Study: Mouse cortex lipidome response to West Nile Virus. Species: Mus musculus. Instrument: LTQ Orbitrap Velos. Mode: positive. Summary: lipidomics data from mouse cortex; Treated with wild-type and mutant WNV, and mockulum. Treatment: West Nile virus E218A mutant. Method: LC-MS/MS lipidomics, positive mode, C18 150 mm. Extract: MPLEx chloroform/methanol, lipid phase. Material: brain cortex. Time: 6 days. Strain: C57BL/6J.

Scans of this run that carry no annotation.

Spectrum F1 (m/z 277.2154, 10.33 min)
strong (>30%): 123.0210 163.1113 165.1473 182.1210 193.2073 231.1920 243.2615 249.2307 260.2517
medium (5-30%): 117.0882 121.0149 125.0204 135.1331 151.0289 167.1333 177.1315 179.1694 207.1035 215.1784 233.2809 235.0983 248.2226

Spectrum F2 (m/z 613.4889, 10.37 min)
strong (>30%): 356.0447 357.0358 358.1088 527.1596 577.5424 595.4358
medium (5-30%): 261.0714 282.9586 318.2929 319.1555 355.1706 373.0254 515.3232 528.3037 529.0690 537.4033 555.4781 568.3865 578.4570 580.5278 581.4927 596.3498
weak (<5%): 227.0811 307.9965 408.3859 409.1137 417.2791 426.2636 455.2518 466.2913 478.2277 479.3849 487.2720 532.4106 551.4430 553.8133

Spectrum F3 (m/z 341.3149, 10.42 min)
strong (>30%): 142.1093 278.1888 293.1843
medium (5-30%): 182.0451 196.1220 323.3419 324.2448
weak (<5%): 114.1122 128.1124 166.0273 275.2510 294.2286 296.2528

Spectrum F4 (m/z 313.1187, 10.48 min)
strong (>30%): 83.0591 256.9815
medium (5-30%): 174.9511 205.0745 227.0798 239.0630 295.2508 296.2563
weak (<5%): 148.9900 157.0898 183.0946 201.0669 213.2578 231.1091 268.3118 283.0862

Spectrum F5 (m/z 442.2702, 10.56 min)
strong (>30%): 397.3021 424.4060 425.3571
medium (5-30%): 128.9152 130.0093 197.1217 234.2523 236.1854 245.9428 249.2454 251.0999 270.2468 283.2940 285.1205 313.2325 315.2502 337.2267 338.1899 340.1927 357.7972 361.3013 366.2202 367.4234 379.3565 382.2187 383.2765 384.2301 396.3075 406.2045 410.3762 414.4483 422.3451
weak (<5%): 274.1035 302.9408 360.4450 369.1028

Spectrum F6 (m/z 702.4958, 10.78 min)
strong (>30%): 685.5068
medium (5-30%): 175.0613 203.0545 233.1668 261.0732 291.1617 349.2947 407.1844 684.6140
weak (<5%): 319.1766 377.2543 453.4353 465.4264 493.2126 511.4633 523.3032 627.4382 657.4490

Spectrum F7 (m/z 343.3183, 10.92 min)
strong (>30%): 279.3278 280.3366 298.2939 325.2065 326.3051
medium (5-30%): 119.1208 143.1709 144.1071 231.1058 243.1381 278.2658 294.2766 295.2926 343.3185
weak (<5%): 163.0962 213.1415 253.2167 271.1459 277.1869 285.1035 290.2671 296.2117 297.3650 308.3283

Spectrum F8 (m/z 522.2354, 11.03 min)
strong (>30%): 449.1651 504.4564 505.3268
medium (5-30%): 464.3968 466.3323 503.7177 513.9012
weak (<5%): 123.0983 201.1295 262.1401 278.2676 294.2921 298.2914 303.2935 334.1474 364.4143 437.2139 439.8708 459.3186 461.5289 462.2121 477.3631 478.4749 479.2415 487.2979 495.1667 506.2565 507.3057 508.1843

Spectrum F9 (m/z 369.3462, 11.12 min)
strong (>30%): 280.2932 313.1614 324.1560 327.0222
medium (5-30%): 227.0240 278.2760 296.2834 323.3480 351.3314 352.2429
weak (<5%): 147.0149 149.0582 151.0245 156.9875 203.2031 217.2018 229.2547 230.8558 243.2609 250.9324 257.2516 259.2734 270.2852 280.9748 311.3099 314.0885 325.3476 328.2469

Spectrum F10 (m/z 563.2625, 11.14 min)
strong (>30%): 503.3794 507.2079 544.4638 545.4252
medium (5-30%): 181.1190 249.2595 254.2384 259.9533 267.0201 282.1272 284.8494 332.3546 369.7166 374.2566 377.3505 402.6990 414.1188 417.3625 421.4676 422.9468 471.2917 478.1106 487.2563 489.2924 493.9127 501.2869 502.0061 504.8336 505.6505 517.4734 518.3675 527.5748 528.7859 530.3979 531.5106 546.4044

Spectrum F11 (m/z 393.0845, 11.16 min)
strong (>30%): 336.9859
medium (5-30%): 223.0295 375.2516
weak (<5%): 155.0551 294.3217 338.1845 376.2896

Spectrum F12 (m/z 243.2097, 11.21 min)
strong (>30%): 145.0697 159.0263 161.0757 173.0418 187.0582 201.0901 215.0728
medium (5-30%): 119.0631 121.1307 131.0735 133.0647 135.0987 147.0313 149.1082 175.1779
weak (<5%): 95.0517 105.1298 123.1528 157.1474 177.1572

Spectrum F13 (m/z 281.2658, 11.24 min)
strong (>30%): 246.1666 264.1876
medium (5-30%): 245.1836 263.2075
weak (<5%): 166.1466 185.1033 199.1250

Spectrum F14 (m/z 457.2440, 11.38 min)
strong (>30%): 156.1379 157.1417
medium (5-30%): 145.0319 190.0507 222.9907 239.7971 259.0902 261.0583 272.7455 386.3533 433.7211

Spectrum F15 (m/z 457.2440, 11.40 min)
strong (>30%): 156.0923 399.2819 439.3646
medium (5-30%): 114.0646 157.1363 219.0754 233.1634 264.3238 307.2940 313.0060 320.1727 325.1761 327.0096 329.2027 338.1278 345.1066 354.4261 366.2378 372.1583 375.2721 385.2798 389.0975 403.4286 413.1746 422.3806 440.1162 441.2635
weak (<5%): 209.1994 285.2430 300.9807 320.8792 355.3048 401.3704 411.4166 420.3837 421.0929

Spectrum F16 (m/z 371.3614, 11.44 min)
strong (>30%): 259.1431 315.1136 355.0618
medium (5-30%): 129.0530 147.0215 172.1394 241.1591 280.3056 326.3075 353.2489
weak (<5%): 110.9891 268.2743 294.3228 329.0814 339.1797 354.2801

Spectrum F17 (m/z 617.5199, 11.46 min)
strong (>30%): 581.5432 599.6355 600.4682 617.5184
medium (5-30%): 221.0799 332.9324 341.2075 446.7139 461.3295 499.0920 519.4365 531.8700 533.0749 541.3305 554.4887 585.5092 601.1200
weak (<5%): 148.1079 290.1168 297.3116 302.3243 319.0102 346.3656 409.3880 420.1262 459.4080 460.4614 473.3746 497.1936 527.4506 543.4639 557.3601 561.3327 582.3409 597.8385 606.1483

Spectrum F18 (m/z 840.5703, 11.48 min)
strong (>30%): 655.5526
medium (5-30%): 742.6057
weak (<5%): 633.6831 753.5354 822.6069 823.5990

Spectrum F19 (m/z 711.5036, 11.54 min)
strong (>30%): 313.3215 613.7086 653.5281 694.3361
medium (5-30%): 235.7624 282.1692 294.1836 331.1818 340.3542 342.6588 349.3316 350.1909 352.2947 383.4062 386.3260 415.2664 502.5015 526.4437 609.0769 610.2277 613.0844 617.5076 624.4637 625.2313 626.5905 635.4863 636.5054 651.4115 652.1113 667.0745 674.7841 675.9532 679.4850 690.4633 693.3047 703.1301

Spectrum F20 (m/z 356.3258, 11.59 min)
strong (>30%): 311.2600 339.2695
medium (5-30%): 125.1020 175.1145 214.0984 216.2477 255.2545 256.0466 258.2215 269.2804 279.2610 282.2134 292.2198 296.2321 310.2394 318.2934 320.3686 324.3812 337.2044 338.3925 353.1091
weak (<5%): 104.9981 121.1053 143.0615 147.9071 186.1375 251.2681 273.2802 300.1988 302.2205

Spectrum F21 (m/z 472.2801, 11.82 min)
strong (>30%): 399.3380 427.1449 454.3519 455.3300
medium (5-30%): 128.8683 277.1800 315.3382 317.1033 322.1371 346.0652 348.3520 352.1254 353.2675 363.1377 384.2935 387.2452 393.7569 409.4391 410.9387 412.2345 428.0202 437.2318 463.2353
weak (<5%): 181.1261 213.0921 221.0482 228.9523 254.0669 266.3247 295.2849 307.1339 329.1136 376.3686 413.2142 417.2462 439.9442

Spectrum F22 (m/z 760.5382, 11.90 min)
strong (>30%): 743.5444
medium (5-30%): 175.1328 184.0540 203.1058 233.0497 261.1037 291.1345 319.1350 349.1967 377.2936 407.3065 465.3044 742.6106
weak (<5%): 280.9889 435.3698 463.2555 493.3910 504.1433 505.1838 511.4926 523.3373 569.3325 575.5747 715.6760

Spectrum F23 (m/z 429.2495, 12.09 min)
strong (>30%): 98.9840 208.9526
medium (5-30%): 149.0445 318.9215 341.0169 359.0278

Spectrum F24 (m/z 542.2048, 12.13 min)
strong (>30%): 524.3553 525.2047
medium (5-30%): 184.0035 479.4339 484.4329 497.3145 506.3285 523.7175 533.8143
weak (<5%): 198.0271 383.2563 401.3576 454.2392 461.2507 482.4092 495.3783 496.2944 504.1088

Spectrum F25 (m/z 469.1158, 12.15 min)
strong (>30%): 183.9654 413.0991 423.3490 450.3156 451.2928
medium (5-30%): 185.0637 278.1205 343.3016 387.1303 397.3726 424.4338 437.3439 460.4529
weak (<5%): 174.9970 180.9895 216.1871 233.0547 261.2455 262.1747 270.1006 290.2325 298.3263 321.1985 353.2762 364.0731 371.1856 383.1790 384.4084 393.1173 406.3387 407.4005 409.4290 425.4187 426.4569 427.2364 452.7320

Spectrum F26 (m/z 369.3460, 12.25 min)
strong (>30%): 181.0255 327.0768
medium (5-30%): 128.9527 147.1160 369.3511
weak (<5%): 91.0097 96.8952 109.1006 111.1507 149.8271 151.8676 158.8874 161.1314 181.1015 313.1207 319.8515 342.8675

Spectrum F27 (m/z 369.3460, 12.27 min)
strong (>30%): 296.2570 313.1605 327.1618 369.3484
medium (5-30%): 181.0753 310.7902 323.3545 324.2127 351.3021 352.2917
weak (<5%): 197.1513 233.2886 243.2631 257.1428 267.0871 270.2719 283.9681 286.9418 299.0717 325.0911 334.2449 337.3727

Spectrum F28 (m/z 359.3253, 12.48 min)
strong (>30%): 128.1445 170.0895 184.1221 279.2680 280.2501 296.2119 314.1873 341.2906
medium (5-30%): 121.1076 133.0574 135.1332 142.1084 149.0889 151.1100 153.1481 154.9929 156.1884 166.1218 167.2058 168.0684 169.0764 186.1333 211.0992 213.1150 226.0859 229.0985 233.1884 243.2134 247.2200 251.2315 261.2198 278.2552 283.3214 323.2323 342.2410
weak (<5%): 209.1364

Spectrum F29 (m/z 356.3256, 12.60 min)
strong (>30%): 311.1204 339.2928
medium (5-30%): 143.9933 161.1490 167.0205 186.9669 197.0964 228.2532 237.1229 241.0768 255.1946 263.3305 267.9503 272.1581 293.1644 295.0220 296.3025 311.7641 318.2959
weak (<5%): 324.2065

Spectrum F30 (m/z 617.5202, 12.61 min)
strong (>30%): 320.2423 581.4880 599.4958
medium (5-30%): 159.8773 200.1981 302.2313 311.3412 338.2545 354.8058 374.2481 403.4469 453.4963 459.4729 490.1330 536.6288 555.8268

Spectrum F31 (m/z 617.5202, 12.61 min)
strong (>30%): 581.5215 599.5051
medium (5-30%): 302.2542 320.2688 519.3793 600.5690 617.5227
weak (<5%): 267.8934 331.2395 508.8820 574.1119 615.6371

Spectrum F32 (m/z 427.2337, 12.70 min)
strong (>30%): 269.1338
medium (5-30%): 128.9510 287.1735 342.2186 409.3841
weak (<5%): 141.0992 381.4261 382.3089

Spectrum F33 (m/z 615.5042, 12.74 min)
strong (>30%): 528.3875 597.3284 598.4180
medium (5-30%): 146.9972 260.0763 279.3064 289.0815 298.0233 306.1173 313.2642 320.2319 339.0619 341.2239 342.3054 346.1597 358.0415 359.1327 360.2446 416.1059 429.3374 453.3786 457.9967 472.3405 479.1706 505.3125 510.3563 512.1736 515.5322 517.3804 527.2335 552.3945 567.1422 571.3020 579.5225 583.7013 607.0693

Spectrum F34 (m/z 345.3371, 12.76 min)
strong (>30%): 282.2361 299.3186 313.3523 318.2971 336.7016
medium (5-30%): 131.1207 143.1063 147.1807 151.0679 164.0942 173.0880 183.0075 200.1234 213.1393 231.9728 245.2250 247.2743 267.1529 279.0600 281.2783 286.1614 287.1123 290.1984 307.2444 310.3792 315.2030 317.1783 327.3006
weak (<5%): 246.0397

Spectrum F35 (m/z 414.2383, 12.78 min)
strong (>30%): 336.1513 352.1498 354.1863 369.3225 396.1525
medium (5-30%): 313.0836 351.3492 367.3401 382.3834 397.2962 412.1867
weak (<5%): 152.1237 169.0941 186.0573 200.0033 212.0209 239.1393 244.9142 255.1222 256.1901 270.1367 274.0807 279.1714 289.0689 297.3431 353.1463 356.0900 357.9548 370.3249 379.3032

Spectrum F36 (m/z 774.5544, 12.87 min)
strong (>30%): 757.6393
medium (5-30%): 275.2285 290.8022 333.1197 407.2762 425.4056 436.4371 477.3296 633.6553 676.5973 756.6083
weak (<5%): 175.1891 349.2582 349.9763 442.1735 463.3472 465.1116 481.2278 491.1255 510.1847 534.0099 573.4536 589.4313 604.5330 631.9812 638.5443 686.5303 689.1249 738.4408 770.7841 772.6641

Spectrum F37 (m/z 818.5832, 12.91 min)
strong (>30%): 633.6254 801.5647
medium (5-30%): 175.1820 203.1348 233.2228 261.1149 291.0903 319.3162 349.2299 407.3625 465.3871 523.4081 720.5094 731.5735 800.4391
weak (<5%): 157.1235 291.9357 347.3485 377.1570 434.2364 435.0738 467.3359 493.3273 520.8606 553.2894 632.5682 685.5891 699.2866 742.6490 759.5013 773.7000 783.4658 802.6714 803.2799

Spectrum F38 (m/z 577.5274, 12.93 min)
strong (>30%): 265.2939 560.4976
medium (5-30%): 239.2602 247.2836 321.3792 329.2868 342.3794 391.2886 406.0488 468.7585 485.5029 517.5574 518.2051 521.5652 532.8023 534.2880 542.5078 543.4772 559.3911 561.2985
weak (<5%): 133.0541 179.1156 227.1595 283.1914 313.2080 318.3622 320.2366 341.2731 436.3969 458.3420 472.4055 496.4432 513.4190 515.3336 519.6168 569.4994

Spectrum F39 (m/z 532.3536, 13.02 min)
strong (>30%): 375.1709 431.2336 487.2960
medium (5-30%): 532.3539
weak (<5%): 319.1088

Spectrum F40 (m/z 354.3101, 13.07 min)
strong (>30%): 103.0397 175.0403 267.0079 296.2883 309.2219 318.2617 336.2651 354.3135
medium (5-30%): 95.0918 170.1002 302.1425 311.3709 319.1870 326.2779 337.2247
